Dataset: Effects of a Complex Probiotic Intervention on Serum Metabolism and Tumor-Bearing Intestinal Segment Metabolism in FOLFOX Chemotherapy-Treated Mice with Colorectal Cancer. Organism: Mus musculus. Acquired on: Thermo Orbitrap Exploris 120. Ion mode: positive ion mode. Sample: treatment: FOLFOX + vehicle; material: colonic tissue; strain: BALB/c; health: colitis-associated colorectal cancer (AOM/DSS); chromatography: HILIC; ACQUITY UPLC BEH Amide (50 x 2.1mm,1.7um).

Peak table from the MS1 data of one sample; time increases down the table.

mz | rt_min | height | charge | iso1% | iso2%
85.076 | 2.92 | 4.0e5 | - | - | -
164.109 | 2.92 | 3.6e5 | - | - | -
230.152 | 2.92 | 3.5e5 | - | - | -
101.107 | 2.92 | 3.3e5 | - | - | -
272.160 | 2.92 | 3.0e5 | - | - | -
425.250 | 2.92 | 3.0e5 | - | - | -
299.118 | 2.93 | 2.1e6 | - | - | -
309.138 | 2.93 | 1.9e6 | - | - | -
315.092 | 2.93 | 1.1e6 | - | - | -
188.128 | 2.93 | 1.0e6 | - | - | -
433.248 | 2.93 | 1.0e6 | - | - | -
166.051 | 2.93 | 9.3e5 | 1 | 12 | 11
169.986 | 2.93 | 9.1e5 | - | - | -
142.035 | 2.94 | 1.3e6 | 1 | 12 | -
318.191 | 2.94 | 1.1e6 | - | - | -
161.128 | 2.94 | 9.0e5 | - | - | -
188.074 | 2.94 | 7.1e5 | - | - | -
450.101 | 2.94 | 3.7e5 | - | - | -
168.025 | 2.94 | 3.1e5 | - | - | -
246.145 | 2.95 | 1.6e6 | - | - | -
158.012 | 2.95 | 9.3e5 | - | - | -
274.049 | 2.95 | 7.0e5 | - | - | -
313.058 | 2.95 | 6.2e5 | - | - | -
331.209 | 2.95 | 5.8e5 | - | - | -
284.100 | 2.95 | 5.6e5 | - | - | -
287.117 | 2.95 | 5.0e5 | - | - | -
434.127 | 2.95 | 4.8e5 | - | - | -
214.039 | 2.96 | 2.6e6 | - | - | -
198.061 | 2.96 | 2.3e6 | - | - | -
145.049 | 2.96 | 2.2e6 | - | - | -
239.087 | 2.96 | 1.9e6 | - | - | -
216.072 | 2.96 | 7.2e5 | - | - | -
85.030 | 2.97 | 2.8e6 | - | - | -
85.028 | 2.97 | 2.2e6 | - | - | -
144.102 | 2.97 | 1.2e6 | - | - | -
255.065 | 2.97 | 1.0e6 | - | - | -
117.068 | 2.97 | 9.9e5 | - | - | -
100.113 | 2.97 | 8.6e5 | - | - | -
329.032 | 2.97 | 6.3e5 | - | - | -
85.027 | 2.97 | 6.0e5 | - | - | -
205.472 | 2.97 | 4.9e5 | - | - | -
225.207 | 2.97 | 4.8e5 | - | - | -
290.182 | 2.97 | 4.8e5 | - | - | -
202.783 | 2.97 | 4.0e5 | - | - | -
139.988 | 2.97 | 2.5e5 | - | - | -
323.039 | 2.99 | 1.8e6 | - | - | -
201.934 | 2.99 | 9.0e5 | - | - | -
237.181 | 2.99 | 5.1e5 | - | - | -
160.901 | 3.00 | 2.6e6 | - | - | -
205.998 | 3.00 | 1.7e6 | - | - | -
289.959 | 3.01 | 3.1e6 | - | - | -
278.952 | 3.01 | 2.9e6 | - | - | -
376.929 | 3.01 | 2.5e6 | 1 | 18 | 33
218.943 | 3.01 | 2.5e6 | - | - | -
294.929 | 3.01 | 2.1e6 | - | - | -
140.047 | 3.01 | 1.6e6 | - | - | -
203.175 | 3.01 | 1.6e6 | - | - | -
392.906 | 3.01 | 1.5e6 | - | - | -
156.042 | 3.01 | 1.4e6 | - | - | -
389.934 | 3.01 | 1.2e6 | - | - | -
193.998 | 3.01 | 1.2e6 | - | - | -
279.111 | 3.01 | 9.4e5 | - | - | -
139.915 | 3.01 | 9.0e5 | - | - | -
427.871 | 3.01 | 8.3e5 | - | - | -
291.957 | 3.01 | 6.3e5 | - | - | -
274.910 | 3.01 | 4.9e5 | - | - | -
476.904 | 3.01 | 4.6e5 | - | - | -
193.962 | 3.01 | 4.6e5 | - | - | -
394.904 | 3.01 | 4.3e5 | - | - | -
220.941 | 3.01 | 3.4e5 | - | - | -
257.992 | 3.01 | 3.2e5 | - | - | -
316.920 | 3.02 | 3.0e6 | - | - | -
485.913 | 3.02 | 1.8e6 | - | - | -
474.906 | 3.02 | 8.9e5 | - | - | -
681.868 | 3.02 | 7.9e5 | - | - | -
318.918 | 3.02 | 7.4e5 | - | - | -
356.855 | 3.02 | 5.2e5 | - | - | -
416.895 | 3.02 | 5.0e5 | - | - | -
389.952 | 3.02 | 3.7e5 | - | - | -
650.786 | 3.02 | 3.4e5 | - | - | -
748.764 | 3.02 | 3.1e5 | - | - | -
920.756 | 3.03 | 3.3e6 | - | - | -
238.913 | 3.03 | 2.9e6 | - | - | -
318.878 | 3.03 | 2.6e6 | - | - | -
414.897 | 3.03 | 1.8e6 | - | - | -
512.874 | 3.03 | 1.4e6 | - | - | -
767.725 | 3.03 | 1.4e6 | - | - | -
220.901 | 3.03 | 1.1e6 | - | - | -
122.924 | 3.03 | 1.0e6 | - | - | -
785.701 | 3.03 | 9.5e5 | - | - | -
514.833 | 3.03 | 9.2e5 | - | - | -
610.851 | 3.03 | 8.6e5 | - | - | -
166.951 | 3.03 | 8.2e5 | - | - | -
320.876 | 3.03 | 7.9e5 | - | - | -
416.855 | 3.03 | 7.7e5 | - | - | -
612.809 | 3.03 | 7.3e5 | - | - | -
432.852 | 3.03 | 7.2e5 | - | - | -
490.883 | 3.03 | 6.6e5 | - | - | -
112.896 | 3.03 | 6.1e5 | - | - | -
94.932 | 3.03 | 5.2e5 | - | - | -
1064.623 | 3.03 | 5.2e5 | - | - | -
516.832 | 3.03 | 5.1e5 | - | - | -
572.883 | 3.03 | 4.9e5 | 1 | 41 | 55
722.726 | 3.03 | 4.9e5 | - | - | -
708.828 | 3.03 | 4.8e5 | - | - | -
490.833 | 3.03 | 4.6e5 | - | - | -
208.014 | 3.03 | 4.3e5 | - | - | -
686.728 | 3.03 | 4.3e5 | - | - | -
534.825 | 3.03 | 4.3e5 | - | - | -
335.868 | 3.03 | 4.2e5 | - | - | -
670.859 | 3.03 | 4.1e5 | - | - | -
710.792 | 3.03 | 3.4e5 | - | - | -
222.900 | 3.03 | 3.1e5 | - | - | -
308.850 | 3.03 | 3.0e5 | - | - | -
385.185 | 3.03 | 2.7e5 | - | - | -
176.861 | 3.03 | 2.6e5 | - | - | -
77.928 | 3.03 | 2.4e5 | - | - | -
960.691 | 3.04 | 3.2e6 | 1 | 44 | -
192.906 | 3.04 | 2.7e6 | - | - | -
922.755 | 3.04 | 2.6e6 | - | - | -
728.799 | 3.04 | 2.2e6 | - | - | -
814.723 | 3.04 | 1.8e6 | - | - | -
1060.659 | 3.04 | 1.7e6 | - | - | -
826.778 | 3.04 | 1.7e6 | - | - | -
815.718 | 3.04 | 1.6e6 | 1 | 78 | -
716.746 | 3.04 | 1.5e6 | - | - | -
388.860 | 3.04 | 1.5e6 | - | - | -
768.701 | 3.04 | 1.4e6 | - | - | -
140.936 | 3.04 | 1.3e6 | - | - | -
1058.668 | 3.04 | 1.3e6 | - | - | -
474.803 | 3.04 | 1.2e6 | - | - | -
835.685 | 3.04 | 1.1e6 | - | - | -
715.748 | 3.04 | 1.0e6 | - | - | -
376.826 | 3.04 | 1.0e6 | - | - | -
804.672 | 3.04 | 9.8e5 | 1 | 33 | -
736.715 | 3.04 | 9.5e5 | - | - | -
624.750 | 3.04 | 9.4e5 | - | - | -
834.688 | 3.04 | 9.4e5 | - | - | -
786.696 | 3.04 | 9.3e5 | - | - | -
1062.642 | 3.04 | 9.0e5 | - | - | -
737.709 | 3.04 | 8.7e5 | - | - | -
836.678 | 3.04 | 8.4e5 | - | - | -
884.675 | 3.04 | 8.4e5 | - | - | -
981.655 | 3.04 | 8.3e5 | 1 | 92 | 68
728.761 | 3.04 | 8.2e5 | - | - | -
194.905 | 3.04 | 7.8e5 | - | - | -
687.724 | 3.04 | 7.5e5 | - | - | -
885.666 | 3.04 | 7.4e5 | - | - | -
572.784 | 3.04 | 7.1e5 | - | - | -
934.654 | 3.04 | 7.0e5 | - | - | -
933.662 | 3.04 | 6.4e5 | - | - | -
74.085 | 3.04 | 6.2e5 | - | - | -
237.892 | 3.04 | 6.1e5 | - | - | -
433.845 | 3.04 | 5.1e5 | - | - | -
514.871 | 3.04 | 5.1e5 | - | - | -
390.858 | 3.04 | 4.8e5 | - | - | -
362.904 | 3.04 | 4.8e5 | - | - | -
212.068 | 3.04 | 4.6e5 | - | - | -
334.919 | 3.04 | 4.2e5 | - | - | -
1002.617 | 3.04 | 4.0e5 | - | - | -
588.811 | 3.04 | 3.9e5 | - | - | -
708.694 | 3.04 | 3.9e5 | - | - | -
903.646 | 3.04 | 3.7e5 | - | - | -
614.812 | 3.04 | 3.5e5 | - | - | -
712.788 | 3.04 | 3.3e5 | - | - | -
1003.608 | 3.04 | 3.1e5 | - | - | -
334.865 | 3.04 | 3.0e5 | - | - | -
138.931 | 3.04 | 2.7e5 | - | - | -
83.224 | 3.04 | 2.7e5 | - | - | -
788.185 | 3.04 | 2.6e5 | - | - | -
630.781 | 3.05 | 2.7e6 | 1 | 15 | 56
668.738 | 3.05 | 2.0e6 | - | - | -
334.873 | 3.05 | 1.3e6 | - | - | -
608.718 | 3.05 | 1.2e6 | - | - | -
806.657 | 3.05 | 1.0e6 | 1 | 26 | -
526.773 | 3.05 | 9.3e5 | - | - | -
378.842 | 3.05 | 8.2e5 | - | - | -
280.865 | 3.05 | 8.2e5 | - | - | -
706.695 | 3.05 | 6.7e5 | - | - | -
294.879 | 3.05 | 6.5e5 | - | - | -
738.699 | 3.05 | 6.4e5 | - | - | -
534.805 | 3.05 | 6.1e5 | - | - | -
380.839 | 3.05 | 5.7e5 | - | - | -
610.720 | 3.05 | 5.4e5 | - | - | -
572.761 | 3.05 | 4.5e5 | - | - | -
454.832 | 3.05 | 4.4e5 | - | - | -
282.863 | 3.05 | 4.0e5 | - | - | -
588.860 | 3.05 | 3.4e5 | - | - | -
475.908 | 3.05 | 2.5e5 | - | - | -
472.785 | 3.06 | 3.1e6 | - | - | -
428.796 | 3.06 | 2.9e6 | 1 | 7 | 39
180.871 | 3.06 | 2.3e6 | - | - | -
274.852 | 3.06 | 1.8e6 | - | - | -
532.805 | 3.06 | 1.4e6 | - | - | -
474.784 | 3.06 | 1.2e6 | - | - | -
632.761 | 3.06 | 1.1e6 | - | - | -
570.761 | 3.06 | 1.1e6 | - | - | -
670.718 | 3.06 | 9.5e5 | - | - | -
182.888 | 3.06 | 8.3e5 | - | - | -
510.741 | 3.06 | 7.8e5 | - | - | -
770.687 | 3.06 | 6.8e5 | - | - | -
276.850 | 3.06 | 5.5e5 | - | - | -
572.737 | 3.06 | 5.5e5 | - | - | -
136.931 | 3.06 | 5.4e5 | - | - | -
376.807 | 3.06 | 4.6e5 | - | - | -
189.967 | 3.06 | 4.1e5 | - | - | -
184.886 | 3.06 | 4.1e5 | - | - | -
336.853 | 3.06 | 3.9e5 | - | - | -
328.126 | 3.06 | 3.6e5 | - | - | -
512.741 | 3.06 | 3.5e5 | - | - | -
224.821 | 3.06 | 3.3e5 | - | - | -
334.814 | 3.06 | 3.0e5 | - | - | -
375.803 | 3.06 | 2.6e5 | - | - | -
536.785 | 3.06 | 2.6e5 | - | - | -
476.782 | 3.06 | 2.5e5 | - | - | -
412.764 | 3.07 | 2.9e6 | 1 | 6 | 37
86.909 | 3.07 | 2.6e6 | - | - | -
474.764 | 3.07 | 1.2e6 | - | - | -
374.809 | 3.07 | 1.1e6 | - | - | -
222.823 | 3.07 | 7.1e5 | - | - | -
634.739 | 3.07 | 6.7e5 | - | - | -
672.696 | 3.07 | 5.6e5 | - | - | -
534.784 | 3.07 | 5.4e5 | - | - | -
246.156 | 3.07 | 3.7e5 | - | - | -
331.209 | 3.07 | 2.8e5 | - | - | -
512.719 | 3.07 | 2.7e5 | - | - | -
232.842 | 3.08 | 3.2e6 | - | - | -
376.788 | 3.08 | 1.3e6 | - | - | -
674.675 | 3.08 | 6.5e5 | - | - | -
636.719 | 3.08 | 5.9e5 | - | - | -
305.093 | 3.08 | 5.3e5 | - | - | -
476.763 | 3.08 | 4.8e5 | - | - | -
138.919 | 3.08 | 4.1e5 | - | - | -
536.764 | 3.08 | 4.0e5 | - | - | -
574.719 | 3.08 | 3.8e5 | - | - | -
338.832 | 3.08 | 3.5e5 | - | - | -
278.829 | 3.08 | 2.8e5 | - | - | -
350.896 | 3.08 | 2.5e5 | - | - | -
196.952 | 3.08 | 2.4e5 | - | - | -
260.171 | 3.10 | 2.5e6 | 1 | 10 | 14
276.832 | 3.10 | 1.0e6 | - | - | -
234.840 | 3.10 | 1.0e6 | - | - | -
129.113 | 3.10 | 8.4e5 | - | - | -
179.982 | 3.10 | 6.4e5 | - | - | -
378.786 | 3.10 | 4.9e5 | - | - | -
384.082 | 3.10 | 4.6e5 | - | - | -
318.783 | 3.10 | 3.9e5 | - | - | -
161.092 | 3.10 | 3.5e5 | - | - | -
373.133 | 3.10 | 2.9e5 | - | - | -
438.788 | 3.10 | 2.6e5 | - | - | -
370.754 | 3.11 | 2.9e6 | - | - | -
638.699 | 3.11 | 2.0e6 | 1 | 21 | 59
414.743 | 3.11 | 1.9e6 | - | - | -
476.744 | 3.11 | 1.9e6 | - | - | -
162.112 | 3.11 | 1.4e6 | - | - | -
576.699 | 3.11 | 1.2e6 | 1 | 21 | 58
372.752 | 3.11 | 1.2e6 | - | - | -
514.699 | 3.11 | 1.1e6 | - | - | -
83.060 | 3.11 | 1.1e6 | - | - | -
174.124 | 3.11 | 1.1e6 | - | - | -
227.032 | 3.11 | 9.1e5 | - | - | -
478.742 | 3.11 | 8.1e5 | - | - | -
416.742 | 3.11 | 7.7e5 | - | - | -
776.610 | 3.11 | 7.0e5 | 1 | 39 | 71
452.699 | 3.11 | 6.5e5 | - | - | -
876.569 | 3.11 | 6.3e5 | 1 | 43 | 77
614.654 | 3.11 | 4.8e5 | - | - | -
538.744 | 3.11 | 4.6e5 | - | - | -
76.075 | 3.11 | 4.6e5 | - | - | -
516.698 | 3.11 | 4.4e5 | - | - | -
840.610 | 3.11 | 4.2e5 | - | - | -
774.631 | 3.11 | 4.2e5 | 1 | 25 | -
348.170 | 3.11 | 3.7e5 | - | - | -
454.697 | 3.11 | 3.1e5 | - | - | -
978.526 | 3.11 | 2.9e5 | - | - | -
680.653 | 3.11 | 2.6e5 | - | - | -
976.531 | 3.11 | 2.5e5 | 1 | 83 | -
736.676 | 3.11 | 2.5e5 | - | - | -
676.654 | 3.12 | 1.2e6 | 1 | 28 | 69
85.028 | 3.12 | 9.1e5 | - | - | -
255.145 | 3.12 | 8.4e5 | - | - | -
85.030 | 3.12 | 7.9e5 | - | - | -
298.813 | 3.12 | 7.7e5 | - | - | -
127.050 | 3.12 | 5.4e5 | - | - | -
738.654 | 3.12 | 5.2e5 | 1 | 47 | 73
415.738 | 3.12 | 5.0e5 | - | - | -
838.612 | 3.12 | 4.9e5 | - | - | -
333.793 | 3.12 | 4.8e5 | - | - | -
354.780 | 3.12 | 3.5e5 | - | - | -
366.213 | 3.12 | 3.2e5 | - | - | -
642.698 | 3.12 | 2.8e5 | - | - | -
477.739 | 3.12 | 2.6e5 | - | - | -
176.128 | 3.13 | 6.5e5 | - | - | -
74.096 | 3.13 | 5.8e5 | - | - | -
142.035 | 3.13 | 3.0e5 | - | - | -
148.042 | 3.14 | 2.7e6 | - | - | -
151.144 | 3.14 | 6.6e5 | - | - | -
114.031 | 3.14 | 6.1e5 | - | - | -
308.170 | 3.14 | 4.0e5 | - | - | -
256.082 | 3.14 | 3.3e5 | - | - | -
167.244 | 3.15 | 2.8e6 | - | - | -
159.194 | 3.15 | 1.9e6 | - | - | -
84.911 | 3.15 | 1.4e6 | - | - | -
83.120 | 3.15 | 1.3e6 | - | - | -
122.082 | 3.15 | 9.6e5 | - | - | -
125.086 | 3.15 | 5.5e5 | - | - | -
124.091 | 3.15 | 2.5e5 | - | - | -
274.151 | 3.15 | 2.5e5 | - | - | -
107.114 | 3.15 | 2.5e5 | - | - | -
170.254 | 3.16 | 6.6e5 | - | - | -
283.140 | 3.16 | 5.1e5 | - | - | -
146.081 | 3.17 | 9.7e5 | - | - | -
177.087 | 3.17 | 6.3e5 | - | - | -
196.097 | 3.19 | 9.7e5 | - | - | -
302.219 | 3.19 | 4.3e5 | - | - | -
114.091 | 3.19 | 4.2e5 | - | - | -
259.140 | 3.19 | 4.2e5 | - | - | -
332.031 | 3.19 | 4.0e5 | - | - | -
303.191 | 3.19 | 4.0e5 | - | - | -
167.048 | 3.19 | 2.5e5 | - | - | -
127.098 | 3.20 | 4.9e5 | - | - | -
205.118 | 3.20 | 4.1e5 | - | - | -
100.076 | 3.20 | 4.1e5 | - | - | -
186.112 | 3.20 | 3.9e5 | - | - | -
168.077 | 3.20 | 3.3e5 | - | - | -
120.096 | 3.20 | 3.0e5 | - | - | -
277.827 | 3.20 | 2.4e5 | - | - | -
283.062 | 3.21 | 2.2e6 | 1 | 10 | 10
90.055 | 3.21 | 1.9e6 | - | - | -
184.090 | 3.21 | 1.6e6 | 1 | 9 | 6
70.065 | 3.21 | 1.6e6 | 1 | 6 | -
112.087 | 3.21 | 1.4e6 | - | - | -
148.097 | 3.21 | 1.4e6 | 1 | 7 | -
201.117 | 3.21 | 1.0e6 | 1 | 13 | -
199.119 | 3.21 | 1.0e6 | - | - | -
75.055 | 3.21 | 8.5e5 | - | - | -
117.102 | 3.21 | 5.9e5 | - | - | -
228.080 | 3.21 | 5.2e5 | - | - | -
195.881 | 3.21 | 4.3e5 | - | - | -
120.065 | 3.21 | 4.2e5 | - | - | -
189.179 | 3.21 | 3.0e5 | - | - | -
151.061 | 3.21 | 2.4e5 | - | - | -
198.076 | 3.22 | 3.2e6 | - | - | -
207.097 | 3.22 | 1.4e6 | - | - | -
143.081 | 3.22 | 1.1e6 | - | - | -
120.011 | 3.22 | 7.0e5 | - | - | -
229.155 | 3.22 | 5.8e5 | 1 | 14 | -
294.181 | 3.22 | 5.6e5 | - | - | -
283.009 | 3.22 | 4.5e5 | - | - | -
329.182 | 3.22 | 3.0e5 | - | - | -
375.199 | 3.22 | 3.0e5 | - | - | -
120.106 | 3.22 | 2.9e5 | - | - | -
109.076 | 3.23 | 2.7e6 | 1 | 7 | -
173.103 | 3.23 | 2.4e6 | 1 | 7 | 17
118.086 | 3.23 | 2.2e6 | 1 | 6 | 7
181.028 | 3.23 | 8.2e5 | - | - | -
127.123 | 3.23 | 4.3e5 | - | - | -
99.092 | 3.23 | 4.0e5 | - | - | -
216.868 | 3.23 | 3.7e5 | - | - | -
172.072 | 3.23 | 3.7e5 | - | - | -
416.264 | 3.23 | 3.4e5 | - | - | -
127.100 | 3.23 | 3.0e5 | - | - | -
131.101 | 3.23 | 2.7e5 | - | - | -
255.109 | 3.23 | 2.5e5 | - | - | -
146.165 | 3.24 | 2.9e6 | - | - | -
230.186 | 3.24 | 2.3e6 | 1 | 11 | -
165.051 | 3.24 | 1.6e6 | - | - | -
140.002 | 3.24 | 9.8e5 | - | - | -
216.123 | 3.24 | 6.7e5 | - | - | -
156.149 | 3.24 | 5.6e5 | - | - | -
188.104 | 3.24 | 4.8e5 | - | - | -
222.988 | 3.24 | 4.6e5 | - | - | -
150.058 | 3.24 | 3.6e5 | - | - | -
86.096 | 3.24 | 3.4e5 | - | - | -
152.071 | 3.24 | 3.3e5 | - | - | -
242.150 | 3.24 | 3.1e5 | - | - | -
260.944 | 3.24 | 3.1e5 | - | - | -
74.071 | 3.24 | 2.8e5 | - | - | -
157.061 | 3.24 | 2.4e5 | - | - | -
188.176 | 3.26 | 2.8e6 | - | - | -
121.105 | 3.26 | 2.2e6 | 1 | 8 | -
162.112 | 3.26 | 2.1e6 | 1 | 8 | -
83.060 | 3.26 | 2.1e6 | - | - | -
241.155 | 3.26 | 1.8e6 | 1 | 14 | -
145.108 | 3.26 | 1.4e6 | - | - | -
74.096 | 3.26 | 1.2e6 | 1 | 5 | -
97.076 | 3.26 | 8.7e5 | - | - | -
320.164 | 3.26 | 8.5e5 | - | - | -
171.149 | 3.26 | 7.8e5 | 1 | 11 | -
144.982 | 3.26 | 7.4e5 | - | - | -
160.108 | 3.26 | 5.2e5 | - | - | -
274.274 | 3.26 | 4.3e5 | - | - | -
84.081 | 3.26 | 3.8e5 | - | - | -
124.024 | 3.26 | 3.3e5 | - | - | -
90.091 | 3.26 | 3.0e5 | - | - | -
136.062 | 3.26 | 2.6e5 | - | - | -
182.081 | 3.26 | 2.6e5 | - | - | -
114.055 | 3.26 | 2.5e5 | - | - | -
160.901 | 3.27 | 2.8e6 | - | - | -
114.066 | 3.27 | 1.4e6 | - | - | -
